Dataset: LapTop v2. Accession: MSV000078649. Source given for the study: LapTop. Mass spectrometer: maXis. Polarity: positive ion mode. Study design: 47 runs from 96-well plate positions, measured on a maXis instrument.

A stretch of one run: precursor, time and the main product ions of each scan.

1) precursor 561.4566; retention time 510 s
559.3914 100
279.1585 91
275.1255 71
249.1110 52
499.3828 45
255.1799 42
543.3809 40
506.3885 38
319.1927 38
405.3784 38
559.9095 38
123.0797 37
249.1493 36
380.2251 35
274.1671 35
304.1992 35
278.1491 34
162.9102 33
46.9360 32
291.7294 32
342.2248 32
485.7809 32
213.1589 32
411.3619 32
337.1487 31
488.9681 29
559.5472 29
223.9441 28
226.9538 28
449.3546 28
474.7469 28
506.2453 28
273.1539 28
320.8575 28
445.3254 28
289.1402 27

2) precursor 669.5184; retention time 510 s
417.2238 100
226.9505 60
667.5002 56
311.2955 43
666.4786 41
361.2339 39
283.2642 38
265.9586 37
640.4415 34
414.2696 30
345.2092 29
665.4594 27
366.1581 26
415.2082 26
362.9216 24
412.3587 24
354.1203 24
666.5460 23
417.2870 22
662.9045 22
665.5530 22
503.2520 22
647.4295 22
270.3282 22
666.1844 22
145.9687 21
439.4073 21
228.7608 21
386.2005 20
389.2341 20
451.3085 20
605.4673 20
607.5306 20
622.4378 20
633.4355 20
651.9567 20

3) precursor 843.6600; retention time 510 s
841.5771 100
841.6489 82
839.5724 68
840.5947 62
774.5219 54
469.9066 36
226.9485 34
839.6329 34
841.9926 33
503.4037 30
818.8649 30
841.0919 29
265.9389 29
461.2479 29
165.0160 28
809.0743 28
454.2535 26
607.4620 26
839.9764 26
348.1879 26
363.9286 26
741.8566 26
767.3965 26
328.2336 25
491.2970 25
710.5363 25
743.4769 25
320.2665 25
437.9829 25
538.3907 25
840.9003 25
475.2366 24
501.3356 24
527.3327 24
774.5606 24
815.4088 24

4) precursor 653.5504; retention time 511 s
401.2313 100
651.4635 29
371.2397 27
651.5643 27
317.1662 27
226.9506 23
399.2157 22
402.2260 22
373.1960 21
241.1078 21
348.6631 18
619.9449 18
314.1959 17
328.9761 17
374.3887 17
525.3436 17
545.7335 17
222.1092 16
139.1127 16
248.1108 16
254.1422 16
650.5333 16
313.1971 15
357.2029 15
628.0966 15
588.4351 15
163.1082 14
213.0137 14
301.1272 14
455.3646 14
615.9705 14
622.4330 14
74.0757 14
183.0983 14
375.2241 14
509.4045 14

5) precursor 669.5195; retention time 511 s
667.4630 100
226.9503 82
417.2313 75
666.4714 47
158.9736 38
389.2256 36
665.4881 36
265.9702 35
385.2013 34
361.2382 32
666.5327 32
603.4547 31
197.9766 30
346.2503 29
654.9412 28
365.1332 25
283.0627 25
648.1244 25
274.1772 24
357.2784 24
624.4594 24
635.9259 23
416.3300 23
513.2271 23
418.2316 23
457.8466 23
224.1348 22
291.9776 22
561.4060 22
667.8130 22
640.4622 22

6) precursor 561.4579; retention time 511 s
559.3891 100
559.4233 78
305.1833 68
303.1911 63
559.5146 58
185.8081 53
259.0607 52
109.1057 51
374.4391 51
558.4152 51
279.1580 46
559.8702 45
249.1181 44
385.8219 44
545.5436 43
461.3124 42
177.0527 41
249.1444 38
523.4179 38
99.9746 37
494.3347 37
222.2009 36
341.9162 36
447.2793 36
532.4142 36
143.8265 35
261.1526 35
345.0673 35
134.1503 34
276.1333 34
282.3405 34
357.2108 34
299.1947 33
307.1721 33
347.9100 33
407.8975 33

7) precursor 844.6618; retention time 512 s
841.5883 100
842.5834 96
842.6318 73
841.6596 60
843.0635 59
531.4235 52
266.9714 45
824.6117 44
842.4847 43
843.1017 43
498.9124 41
776.5911 40
587.3471 39
108.9998 35
462.3423 33
304.9943 33
413.2803 33
474.3661 33
191.1149 32
262.2390 32
503.3595 32
835.3017 32
231.9269 31
253.1733 31
269.9624 31
425.0910 31
363.1623 30
534.1408 30
588.3499 30
664.4924 30
420.2057 29
458.2551 29
819.8903 29
842.3858 29
338.0991 29
799.5200 29

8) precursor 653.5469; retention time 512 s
401.2279 100
650.4649 18
651.5475 13
317.1734 11
337.1033 11
651.4802 10
402.2254 9
373.1780 7
319.2036 7
569.4078 7
628.7602 7
615.8477 7
399.2211 6
513.3488 6
90.9825 6
226.9498 6
228.9566 6
425.3043 6
151.8164 6
245.1086 6
343.9120 6
305.8422 5
319.1364 5
400.2184 5
626.5880 5
628.4361 5
650.9613 5
164.9165 5
267.1631 5
651.6882 5
399.2642 5
411.2493 5
175.0342 5
371.2425 5
379.8146 5
383.1976 5

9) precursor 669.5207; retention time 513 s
666.4768 100
667.4555 86
667.1307 67
667.5058 60
401.2285 49
417.2323 48
667.4973 47
226.9509 47
362.9310 40
386.2103 40
667.9372 40
355.2397 38
415.2800 35
361.2331 34
473.3566 34
667.2706 34
283.2607 33
317.1688 33
418.2238 31
601.4491 30

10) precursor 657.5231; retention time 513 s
401.2283 100
402.2315 18
317.1736 8
403.2378 6
655.4642 5
654.4958 4
654.9400 4
429.2824 4
313.1944 4
653.4924 4
373.1935 3
404.2337 3
318.1841 3
654.4473 3
377.2245 3
357.2392 3
633.4098 3
318.0104 3
400.2348 2
369.2540 2
251.0951 2
375.2353 2
265.9613 2
373.2772 2
117.0939 2
317.1138 2
318.6845 2
399.2111 2
419.3452 2
440.0866 2
205.1241 2
412.2452 2
111.0751 2
469.9233 2
405.2237 2
177.0920 2

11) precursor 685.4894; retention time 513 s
401.2265 100
429.2553 43
619.4529 34
617.4761 30
431.2772 30
683.4734 29
681.5794 28
540.3113 27
403.2396 26
419.2353 26
625.4276 26
417.2270 24
314.3189 23
121.1065 23
189.0091 23
345.2032 23
404.2480 23
430.2899 21
613.9185 21
683.1458 21
129.9864 20
648.9536 20
306.2138 20
422.2496 20
645.4276 20
227.2682 19
554.0239 19
173.1579 19
368.1543 19
372.2905 19
638.2737 19
683.5406 19

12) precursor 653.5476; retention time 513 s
401.2293 100
402.2340 15
651.5137 14
399.2153 8
650.4720 7
226.9514 6
317.1708 6
651.9509 6
486.3372 5
649.4774 5
263.0797 4
359.2264 4
409.4278 4
179.1015 4
294.9544 4
629.7666 4
630.1160 4
650.9561 4
172.1102 4
385.2354 4
124.9420 4
367.2125 4
158.9618 4
209.1186 4
353.9254 4
500.4005 4
617.3180 4
623.4101 4
628.4199 4
158.1133 4
239.1178 4
257.0445 4
345.1907 4
587.9088 4
245.1656 4
361.1824 4

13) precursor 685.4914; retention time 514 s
401.2311 100
403.2454 44
402.2339 36
429.2643 32
683.4806 30
682.5920 15
345.1928 15
387.2131 14
619.4368 13
604.6663 13
430.2563 13
682.5128 13
317.1654 12
611.9348 12
654.4772 12
494.3428 12
200.1563 12
358.2446 12
265.9593 11
94.0638 11
337.2435 11
681.8681 11
261.1481 11
683.0214 11
302.8652 11
377.2287 11
297.7068 10
329.1852 10
401.3046 10
433.2956 10
219.0659 10
225.0762 10
377.1987 10
404.2148 10
620.5240 10
631.9745 10

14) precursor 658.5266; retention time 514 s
401.2284 100
173.1550 25
656.4923 22
402.2372 20
655.4752 15
317.1776 12
214.1587 11
607.4101 10
399.2036 8
589.4582 8
487.3351 7
654.9459 7
318.1774 6
373.2390 6
619.4624 6
189.1459 6
377.2319 6
470.4798 6
251.1741 6
221.1170 6
594.4945 6
165.0900 5
272.2015 5
333.2067 5
401.0139 5
612.0971 5
289.2348 5
551.3237 5
239.7964 5
403.2388 5
225.1061 5
346.2068 5
592.4578 5
656.7634 5
234.1730 5
317.0113 5

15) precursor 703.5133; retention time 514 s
669.4684 100
669.9697 79
701.4984 45
670.4721 30
703.5118 27
226.9539 19
670.9703 14
417.2219 13
362.9283 12
365.1362 11
430.9148 11
294.9431 10
445.2867 8
668.9523 7
439.1920 7
158.9630 7
265.9592 7
366.1321 7
700.5214 6
261.1490 6
699.5334 6
403.2488 6
700.9639 6
699.4927 5
478.4106 5
671.1185 5
633.4878 5
445.2545 5
163.1513 5
663.4496 5
361.2657 5
546.4175 5
599.2751 4
642.7531 4
662.1713 4
670.2803 4

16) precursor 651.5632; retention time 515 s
371.2335 100
649.5005 92
649.4641 68
648.1133 57
648.4823 55
391.2419 54
239.1252 47
213.9143 43
226.9576 43
317.1529 41
158.9654 41
339.2587 41
378.2422 41
140.0947 40
331.1508 39
379.1942 38
290.2841 38
345.2094 37
467.8266 37
310.1132 36
380.2172 35
628.4452 35
602.9316 35
631.9596 35
225.1108 34
457.3269 34
255.2274 33
438.2782 33
480.3568 33
634.4816 33
125.0554 32
198.1302 32
242.0867 32
243.9933 32
337.1960 32
598.5889 32

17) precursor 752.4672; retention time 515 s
709.3796 100
711.3769 71
710.3839 49
712.3765 21
685.4401 19
697.3707 16
695.3475 15
694.3469 15
331.1455 14
521.2289 14
749.0116 13
670.4708 12
749.5482 11
750.5305 11
748.5242 11
501.2781 11
713.3910 10
693.3488 10
471.1545 10
669.9597 9
387.2092 9
315.0533 9
721.7590 8
483.2726 8
253.0844 8
317.0609 8
686.4363 8
669.4621 8
749.4691 8
749.9860 8
575.3825 8
448.1641 7
646.9495 7
750.5878 7
401.2456 7
431.9153 7

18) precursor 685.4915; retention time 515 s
401.2287 100
403.2418 46
683.5300 32
402.2343 29
429.2634 28
345.2014 23
682.9780 20
682.5706 18
683.4740 18
431.2556 17
404.2565 16
432.2836 15
417.2256 14
683.4915 14
361.2094 13
478.3241 13
249.1094 13
237.1282 13
403.2953 12
427.2008 12
651.7184 12
430.2685 11
105.0724 11
109.1056 11
287.0915 11
319.1521 11
359.2181 11
121.0476 11
681.9311 11
103.1126 10
621.3918 10

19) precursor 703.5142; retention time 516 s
669.4658 100
669.9652 86
701.4929 48
670.4675 29
703.5126 23
226.9505 18
670.9754 16
663.4473 14
365.1350 9
700.4830 9
362.9305 8
417.2271 7
430.9154 6
671.4683 6
699.4673 6
265.9641 6
362.9585 6
701.4147 6
700.5532 5
449.2921 5
419.2494 5
121.8475 4
668.4513 4
701.6830 4
445.2468 4
418.2347 4
699.5023 4
100.9752 4
680.4675 4
347.1944 4
518.3754 4
633.4611 4
495.2675 4
496.2684 4
551.3218 4
666.4043 4

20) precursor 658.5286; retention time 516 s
401.2292 100
402.2335 29
173.1542 18
654.9435 15
655.4475 15
607.3922 13
317.1744 10
403.2387 10
401.2852 9
174.1558 9
655.9575 9
543.3917 8
656.4991 8
655.4932 8
231.1899 8
347.2772 8
377.2120 7
115.1125 7
551.3233 7
272.2018 6
617.4227 6
379.1868 6
404.2376 6
411.3594 6
656.4825 6
656.9517 6
214.1533 6
487.3340 6
495.2617 6
371.2477 6
185.1394 6
656.5755 6
654.4495 6
235.1938 5
361.2343 5
309.3121 5

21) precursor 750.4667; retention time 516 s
709.3818 100
710.3852 63
711.3809 57
747.5374 29
693.3433 27
712.3781 26
748.5103 25
695.3500 19
685.4382 16
331.1370 15
637.2994 12
521.2280 12
694.3430 11
387.2073 11
669.4808 10
696.3589 9
655.3177 9
679.3163 9
489.1926 9
748.5639 9
333.0685 9
490.9050 8
685.5071 8
748.0202 8
512.3533 8
653.3642 8
473.1383 8
371.1485 7
686.4808 7
653.3082 7
377.2377 7
619.4023 7
487.1843 7
407.2245 7
449.1694 7
684.4623 7

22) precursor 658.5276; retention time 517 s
401.2311 100
402.2339 31
655.4464 24
495.2682 15
214.1532 13
654.9430 12
311.2209 10
173.1534 10
115.1110 9
403.2364 8
439.2011 8
243.1744 8
655.5353 7
185.1352 7
244.1802 7
347.2243 6
656.9852 6
317.1773 6
361.2362 6
656.9700 6
656.4813 5
375.2131 5
551.3325 5
429.2859 5
654.4481 5
345.1928 4
351.2266 4
656.9579 4
289.2341 4
487.3283 4
343.2008 4
250.3149 4
453.2714 4
543.3853 4
607.3763 4
499.4058 4

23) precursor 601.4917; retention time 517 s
317.1738 100
318.1770 32
599.4268 16
315.1605 16
320.1932 9
598.9044 9
345.2089 9
347.2125 7
158.9675 7
296.2064 6
170.8892 6
220.1132 6
144.8395 6
178.1180 6
517.4301 6
535.7600 6
358.2233 5
483.0637 5
316.1663 5
320.2330 5
226.9573 5
256.9463 5
301.1794 5
316.3502 5
259.0992 5
396.3809 5
418.4264 5
317.3235 5
107.0817 5
531.3871 5
581.4958 5
309.2565 5
326.3058 5
598.3273 5
192.0618 4
265.1615 4

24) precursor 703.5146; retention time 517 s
669.4677 100
669.9688 73
701.4952 63
670.4672 46
226.9519 22
158.9648 11
701.3997 10
670.9722 10
361.2396 9
551.3323 8
430.9128 8
663.4539 7
362.9328 7
294.9449 7
317.1712 6
566.8737 6
700.4850 6
607.3823 5
669.5934 5
545.4974 5
417.2282 5
646.2478 5
699.4877 5
668.9601 5
128.8601 4
700.6861 4
495.2729 4
688.2192 4
671.9589 4
680.4629 4
454.8562 4
677.4525 4
631.8608 4
685.6080 4
701.0283 4
635.9512 4

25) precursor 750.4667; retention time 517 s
709.3798 100
710.3851 69
711.3802 52
685.4339 25
693.3510 23
686.4292 18
694.3566 17
669.4706 17
712.3851 15
748.5162 15
631.4219 14
695.3473 13
747.5353 10
387.2082 9
335.0690 9
431.1166 9
331.1432 9
489.1801 8
219.0906 8
713.3799 7
725.1714 7
653.3174 7
669.9524 7
369.1928 7
696.3448 7
401.2297 7
725.5049 7
473.1397 6
685.5820 6
251.0901 6
488.1840 6
654.3160 6
471.1524 6
521.2354 6
332.2054 5
716.4705 5

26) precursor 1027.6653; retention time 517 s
365.1374 100
366.1407 35
685.4330 16
226.9534 8
367.1404 7
686.4365 5
687.4538 4
1025.7042 4
243.1050 3
1023.7328 3
279.9732 3
935.6196 3
243.9472 3
361.3495 3
359.2220 3
717.5141 3
469.9201 2
991.6022 2
221.1174 2
317.1861 2
556.0350 2
247.0973 2
347.1243 2
498.9881 2
1025.6621 2
233.0823 2
445.2631 2
208.1575 2
238.2290 2
365.2252 2
560.3244 2
657.4936 2
226.8133 2
247.0598 2
189.0560 2
205.0761 2

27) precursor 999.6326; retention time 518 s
337.1046 100
685.4353 20
686.4406 15
338.1084 14
997.7309 10
226.9542 8
335.1873 6
999.6271 6
591.7013 6
339.1040 6
337.2405 6
157.8188 5
995.6342 5
776.6107 5
293.1035 5
249.1498 5
929.6409 5
265.9609 5
881.5410 5
503.4267 5
997.8022 5
147.9819 5
469.9226 5
335.2136 4
375.2186 4
390.9205 4
971.0950 4
379.9078 4
78.0347 4
475.3630 4
729.4954 4
978.3962 4
193.1271 4
413.2696 4
433.2562 4
434.2791 4

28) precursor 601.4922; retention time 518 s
317.1726 100
318.1760 28
319.1859 19
599.4304 14
315.1540 6
598.4225 5
347.2193 5
252.2634 5
125.1004 4
321.1970 4
207.1234 4
570.5057 4
129.9439 4
226.9584 4
107.0880 4
129.9865 4
517.4128 4
169.1031 4
598.9061 4
599.9103 4
201.1373 4
305.1651 4
364.2174 4
373.2327 4
581.2619 4
107.9727 4
316.1597 4
345.2749 4
397.3641 4
312.2050 3
319.3074 3
357.1552 3
524.4113 3
301.0936 3
343.2383 3
374.2514 3

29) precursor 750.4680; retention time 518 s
709.3844 100
710.3858 57
711.3826 53
693.3474 33
695.3451 17
712.3832 13
694.3554 13
748.5240 10
333.0697 10
685.4476 9
331.1474 8
713.3629 7
487.1895 7
747.5225 7
489.1738 7
686.4362 6
315.0508 5
317.0597 5
471.1517 5
521.2231 5
696.3546 5
226.9548 5
653.3105 5
447.1514 5
407.1713 5
613.3676 5
436.2713 5
463.2588 5
472.1470 4
637.2746 4
271.0956 4
387.2064 4
441.2999 4
251.8846 4
714.3336 4
265.0681 4

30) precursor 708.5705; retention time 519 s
495.2656 100
383.1487 47
607.3935 47
551.3312 42
439.2043 39
705.5324 38
496.2680 36
327.0804 34
705.4999 34
440.2066 33
365.1293 31
664.4542 28
705.8250 28
608.3913 27
670.4622 26
307.1066 25
404.2623 23
707.0092 22
706.1432 21
564.4254 21
384.1486 21
552.3235 20
663.4525 19
604.4831 19
671.4871 19
201.0978 19
642.9824 19
609.3981 18
119.0912 18
673.9696 17
706.8065 16
142.9458 15
403.2486 15
497.4399 15
505.7638 15
643.5927 15

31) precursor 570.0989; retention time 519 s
226.9525 100
505.3959 70
499.3776 45
228.9621 33
567.4075 33
506.4035 32
487.3353 27
567.4392 27
533.8479 26
158.1365 25
287.1934 24
291.1871 24
367.8927 24
215.1063 23
321.2362 23
568.4391 22
413.3921 22
189.0892 21
455.3430 21
233.1100 20
271.8483 20
566.3976 20
285.1851 20
430.9228 19
307.1937 19
317.1683 19

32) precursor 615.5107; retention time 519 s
359.2203 100
613.4832 49
361.2395 45
612.4336 32
362.2343 28
612.9122 26
329.2097 26
335.1835 25
613.4049 24
265.9620 24
360.2277 20
234.1952 19
266.9882 18
531.4156 17
216.9652 17
596.0444 17
330.2113 17
275.1557 15
308.7362 15
133.1001 15
343.2162 15
352.3835 15
357.2567 15
548.3958 15
303.2021 14
317.1827 14
366.1479 14
356.2501 14
590.3922 14
227.1433 13
305.1686 13
129.9960 13
535.3008 13
545.4179 13
612.9444 13
613.9127 13

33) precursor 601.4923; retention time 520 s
317.1725 100
318.1748 27
319.1863 10
317.1176 6
226.9599 4
158.9590 3
259.1359 3
320.1952 3
487.3247 3
93.0751 3
318.9403 3
405.3742 3
599.4138 3
179.1090 3
106.9519 2
105.0703 2
582.4398 2
301.1613 2
291.1420 2
315.1605 2
599.4501 2
82.9945 2
261.1514 2
265.9745 2
158.0834 2
179.0638 2
493.3916 2
167.0993 2
551.7004 2
88.1074 2
109.1034 2
119.1038 2
170.1177 2
243.2019 2
321.1648 2
401.3007 2

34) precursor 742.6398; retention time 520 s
262.2505 100
485.2853 53
544.5034 42
265.9608 23
486.2876 23
739.5378 23
250.2511 21
545.5053 20
158.9646 18
280.2639 16
361.2355 15
562.5128 15
739.0317 14
249.1046 12
661.4808 12
701.4691 11
471.3403 11
485.3864 11
739.0764 11
263.2559 10
293.1303 10
68.9475 10
387.2498 10
738.6263 10
366.8965 10
445.2665 10
379.2136 9
602.4191 9
142.0646 9
345.2133 9
429.3060 9
95.0713 9
235.1343 9
489.2867 9
571.8677 9
686.4923 9

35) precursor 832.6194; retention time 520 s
764.5616 100
765.5602 29
832.6113 27
829.5912 26
830.5958 18
766.5758 17
365.1541 13
173.1580 12
347.1830 12
403.2310 12
631.4312 12
576.3656 12
519.2870 11
573.3381 11
788.5306 10
767.5935 10
507.3463 9
266.9905 9
543.3853 9
226.9514 8
547.3531 8
233.1193 8
497.3537 8
606.9821 8
617.4073 8
689.4833 8
183.9449 8
191.0707 8
808.2467 8
158.9697 8
173.0825 8
343.8341 8
786.5328 8
177.0074 8
139.1478 7
165.0068 7

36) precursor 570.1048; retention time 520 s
226.9509 100
567.9181 96
291.1917 84
315.1906 83
568.3778 75
158.9591 71
362.9330 69
297.1718 65
112.0855 61
289.1909 58
566.4263 58
567.4058 58
317.2167 57
302.1735 54
197.1239 53
566.3884 52
427.2827 51
129.9956 50
330.1637 50
485.3557 48
289.1334 47
473.3958 47
227.9494 46
272.1622 46
529.4214 46
567.4612 46
90.9767 45
95.0907 45
96.0900 45
184.8955 45
147.0373 44
158.8694 44
486.2191 44
327.2031 43

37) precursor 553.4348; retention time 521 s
313.1803 100
314.1830 23
315.1844 11
263.1990 10
312.1680 8
551.6299 6
175.0365 5
249.0950 5
328.2332 4
550.6226 4
276.7708 4
295.7301 4
486.3658 4
546.7228 4
107.9681 4
264.1948 4
551.4127 4
313.2475 4
316.1860 4
551.4703 4
550.8922 3
274.7894 3
365.1576 3
516.9539 3
550.4255 3
142.9398 3
200.8179 3
215.0616 3
94.9608 3
249.2363 3
403.0550 3
551.5225 3
163.1487 3
197.9762 3
311.0417 3
311.3250 3

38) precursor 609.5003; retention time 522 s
607.4484 100
197.0852 78
606.4660 57
158.9621 56
283.2695 49
607.9448 46
607.7603 46
226.1842 40
469.4362 38
566.4684 38
135.0013 36
139.0750 35
579.4102 35
243.0994 34
352.3073 34
277.2805 33
281.1349 33
357.2143 33
443.1831 33
554.4124 33
211.0909 33
287.1989 33
606.4239 33
211.0560 32
203.0672 31
267.1495 31
584.4230 31
191.1117 30
342.2133 30
492.3593 30
495.8158 30
324.1819 29
327.2252 29
195.0686 28
420.2700 28
237.0910 28

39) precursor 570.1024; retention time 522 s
226.9533 100
158.9625 85
265.9614 76
485.3466 64
317.1727 63
566.4376 51
379.3295 45
128.0844 42
568.4540 41
477.3669 40
552.4522 40
567.0223 38
566.3890 37
200.9559 35
209.0789 35
287.1561 35
289.2041 35
291.1926 35
567.9176 35
208.9380 34
284.2611 34
502.3863 34
523.9538 34
555.1102 34
568.3990 34
393.2939 33
261.1383 32
227.1248 31
568.4329 31

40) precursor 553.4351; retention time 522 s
313.1802 100
314.1837 21
315.1837 15
129.9913 9
551.4417 9
550.6387 8
550.3759 8
105.0705 8
263.2015 8
192.9061 7
551.4588 7
216.9326 7
301.2001 7
158.9700 6
236.0274 6
512.2999 6
226.9482 6
312.1778 6
107.9684 6
411.3505 6
194.8970 6
369.2168 6
121.8432 6
142.9371 5
193.0746 5
243.9286 5
297.3335 5
550.8938 5
551.4225 5
92.0231 5
551.3345 5
551.4098 5
157.1799 5
313.1082 5
130.9908 5
204.9623 5
